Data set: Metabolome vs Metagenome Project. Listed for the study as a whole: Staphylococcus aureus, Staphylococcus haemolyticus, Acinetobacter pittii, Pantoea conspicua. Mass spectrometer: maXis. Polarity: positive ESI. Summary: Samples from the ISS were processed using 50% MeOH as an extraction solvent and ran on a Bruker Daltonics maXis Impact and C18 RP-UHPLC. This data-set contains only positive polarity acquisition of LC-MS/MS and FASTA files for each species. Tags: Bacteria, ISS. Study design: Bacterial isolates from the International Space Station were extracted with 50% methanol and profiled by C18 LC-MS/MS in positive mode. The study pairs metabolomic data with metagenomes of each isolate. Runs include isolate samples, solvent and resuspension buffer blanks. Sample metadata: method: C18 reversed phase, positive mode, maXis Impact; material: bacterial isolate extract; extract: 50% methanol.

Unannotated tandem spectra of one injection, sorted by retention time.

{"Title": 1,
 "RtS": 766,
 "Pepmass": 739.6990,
 "mz": [739.694, 525.308, 438.256, 702.908, 186.116, 554.325, 157.093, 380.215, 736.197, 447.265, 583.846, 458.792, 582.336, 737.446, 358.899, 396.901, 724.446, 736.017, 503.299, 301.177, 501.975, 190.107, 352.194, 679.433, 702.070, 703.208, 377.211, 458.753, 460.936, 703.129, 233.136, 380.713, 569.841, 409.734, 706.184],
 "RelativeIntensity": [100, 23, 22, 20, 19, 19, 16, 16, 16, 13, 13, 12, 11, 11, 11, 11, 11, 10, 10, 10, 10, 10, 9, 9, 9, 9, 9, 9, 9, 9, 9, 9, 9, 9, 9]}

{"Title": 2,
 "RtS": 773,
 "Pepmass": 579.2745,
 "mz": [579.277, 374.187, 327.176, 255.028, 531.342, 373.186, 366.902, 247.996, 251.039, 258.204, 218.887, 558.147, 344.180, 328.199, 106.025, 305.025, 206.933, 378.336, 576.360, 297.068, 381.020, 376.066, 306.969, 577.295, 155.048, 283.247, 172.994, 279.088, 326.173, 318.981, 216.027, 216.977, 264.988, 330.190, 369.415, 446.173],
 "RelativeIntensity": [100, 24, 20, 12, 12, 10, 10, 9, 9, 9, 9, 9, 9, 9, 8, 8, 8, 8, 8, 8, 8, 8, 7, 7, 7, 7, 7, 7, 7, 7, 7, 6, 6, 6, 6, 6]}

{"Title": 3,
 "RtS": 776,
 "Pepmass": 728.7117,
 "mz": [728.710, 724.952, 467.796, 496.305, 554.863, 572.727, 278.913, 215.112, 487.309, 554.342, 512.988, 101.060, 466.793, 615.584, 177.099, 397.241, 495.305, 725.924, 725.219, 313.178, 358.439, 390.915, 689.120, 714.199, 686.773, 473.950, 524.315, 611.369, 175.118, 248.050, 226.157, 634.904],
 "RelativeIntensity": [100, 24, 22, 18, 18, 16, 16, 15, 15, 15, 15, 14, 13, 13, 13, 13, 12, 12, 12, 12, 12, 12, 12, 12, 12, 12, 12, 12, 11, 11, 11, 11]}

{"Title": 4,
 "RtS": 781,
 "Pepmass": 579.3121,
 "mz": [579.314, 328.212, 327.204, 255.040, 361.202, 233.046, 90.971, 198.983, 540.298, 255.103, 193.000, 247.014, 311.073, 287.180, 263.986, 221.003, 294.151, 375.138, 315.139, 140.036, 199.047, 518.424, 235.007, 351.185, 180.997, 214.073, 325.137, 349.210, 359.165, 526.224, 576.353, 208.964, 510.749, 250.038, 307.992, 309.148],
 "RelativeIntensity": [100, 17, 16, 14, 12, 12, 11, 11, 11, 10, 9, 9, 9, 9, 9, 9, 9, 9, 9, 8, 8, 8, 8, 8, 8, 8, 8, 8, 8, 8, 8, 7, 7, 7, 7, 7]}

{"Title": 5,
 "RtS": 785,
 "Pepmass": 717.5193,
 "mz": [717.518, 194.948, 714.262, 467.851, 525.191, 454.513, 358.122, 415.824, 485.154, 715.844, 448.137, 146.051, 586.216, 671.726, 131.048, 704.309, 612.231, 416.149, 714.515, 488.693, 199.027, 409.154, 713.501, 176.940, 325.141, 487.560, 714.770],
 "RelativeIntensity": [100, 33, 26, 23, 20, 19, 18, 16, 16, 16, 15, 15, 14, 14, 14, 14, 14, 13, 13, 13, 12, 12, 12, 12, 12, 12, 12]}

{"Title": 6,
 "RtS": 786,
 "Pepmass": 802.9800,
 "mz": [802.977, 554.714, 554.204, 454.500, 467.677, 547.206, 766.607, 703.750, 787.456, 117.055, 342.164, 766.024, 316.105, 765.786, 768.044, 496.178, 409.143, 787.300, 525.715, 162.956, 409.815, 595.124, 186.065, 681.259, 193.057, 555.123, 583.735, 787.573, 371.423, 505.179, 226.877, 765.292, 583.206, 768.793, 801.056, 226.901],
 "RelativeIntensity": [100, 27, 24, 21, 20, 18, 18, 17, 17, 17, 17, 16, 16, 16, 15, 15, 15, 15, 14, 14, 14, 14, 14, 13, 13, 13, 13, 13, 13, 13, 13, 13, 12, 12, 12, 12]}

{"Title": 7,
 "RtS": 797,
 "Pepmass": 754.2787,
 "mz": [754.279, 750.517, 612.213, 699.763, 670.240, 648.807, 735.798, 747.273, 232.042, 613.248, 99.048, 737.287, 409.149, 247.753, 377.135, 273.099, 583.735, 416.145, 751.019, 525.189, 253.898, 397.141, 586.531, 248.088, 449.486, 728.360, 175.085, 287.766, 613.738, 270.958, 556.179, 750.769, 158.060, 186.067, 448.181, 467.173],
 "RelativeIntensity": [100, 33, 33, 24, 23, 22, 21, 21, 20, 20, 19, 19, 19, 18, 18, 18, 18, 18, 18, 18, 17, 17, 17, 17, 17, 17, 17, 17, 17, 16, 16, 16, 16, 16, 16, 16]}

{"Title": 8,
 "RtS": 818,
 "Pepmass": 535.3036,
 "mz": [535.299, 231.052, 216.999, 533.424, 214.002, 468.257, 403.025, 486.376, 111.037, 170.054, 158.957, 235.009, 485.530, 245.043, 453.801, 129.065, 184.883, 255.043, 361.792, 158.013, 263.220, 233.069, 243.068, 271.096, 272.115, 313.127, 140.065, 184.071, 149.131, 227.117, 271.820, 497.260, 259.019, 289.082, 304.978, 448.111],
 "RelativeIntensity": [100, 16, 16, 16, 16, 16, 16, 15, 15, 14, 14, 14, 14, 13, 13, 13, 13, 13, 13, 13, 12, 12, 12, 12, 12, 12, 11, 11, 11, 11, 11, 11, 11, 11, 11, 11]}

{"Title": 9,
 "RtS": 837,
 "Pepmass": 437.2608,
 "mz": [437.259, 90.987, 204.988, 435.254, 435.331, 185.008, 109.118, 191.030, 229.125, 163.063, 211.113, 232.866, 371.302, 207.062, 275.138, 135.021, 216.055, 389.254, 303.096, 164.081, 289.098, 140.093, 251.033, 351.276, 143.042, 175.015, 231.137, 379.239, 272.854, 327.243, 327.268, 130.113, 219.013, 297.203, 356.185, 114.104],
 "RelativeIntensity": [100, 15, 12, 12, 11, 11, 11, 11, 10, 10, 10, 10, 10, 10, 10, 10, 10, 10, 9, 9, 9, 9, 9, 9, 9, 9, 8, 8, 8, 8, 8, 8, 8, 8, 8, 8]}

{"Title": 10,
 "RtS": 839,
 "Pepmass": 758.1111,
 "mz": [758.108, 754.360, 721.332, 342.264, 216.948, 467.361, 525.425, 117.109, 557.421, 409.327, 743.599, 371.960, 430.330, 247.853, 351.935, 371.284, 115.087, 138.112, 186.147, 438.851, 754.608, 410.324, 144.089, 583.449, 753.938, 755.110, 480.034, 741.306, 362.970, 603.988, 736.340, 754.840, 124.091, 188.124, 278.970, 321.246],
 "RelativeIntensity": [100, 75, 35, 34, 31, 30, 26, 24, 22, 22, 22, 21, 21, 21, 21, 21, 20, 20, 20, 20, 20, 20, 19, 19, 19, 19, 19, 19, 18, 18, 18, 18, 18, 18, 18, 18]}

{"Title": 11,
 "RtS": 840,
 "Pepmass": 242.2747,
 "mz": [142.154, 242.275, 186.214, 100.108, 184.200, 143.158, 160.084, 111.115, 130.153, 185.202, 187.218, 199.217, 128.138, 172.077, 161.059, 86.056, 46.033, 134.050, 133.066, 118.083, 183.074, 189.089, 240.164, 140.070, 145.014, 159.075, 186.056, 78.995, 160.162, 188.227, 199.133, 186.175, 226.205, 57.978, 141.887, 101.108],
 "RelativeIntensity": [100, 84, 34, 33, 33, 17, 10, 8, 8, 7, 6, 6, 5, 5, 5, 5, 5, 4, 4, 4, 4, 4, 4, 4, 4, 4, 4, 4, 4, 4, 4, 3, 3, 3, 3, 3]}
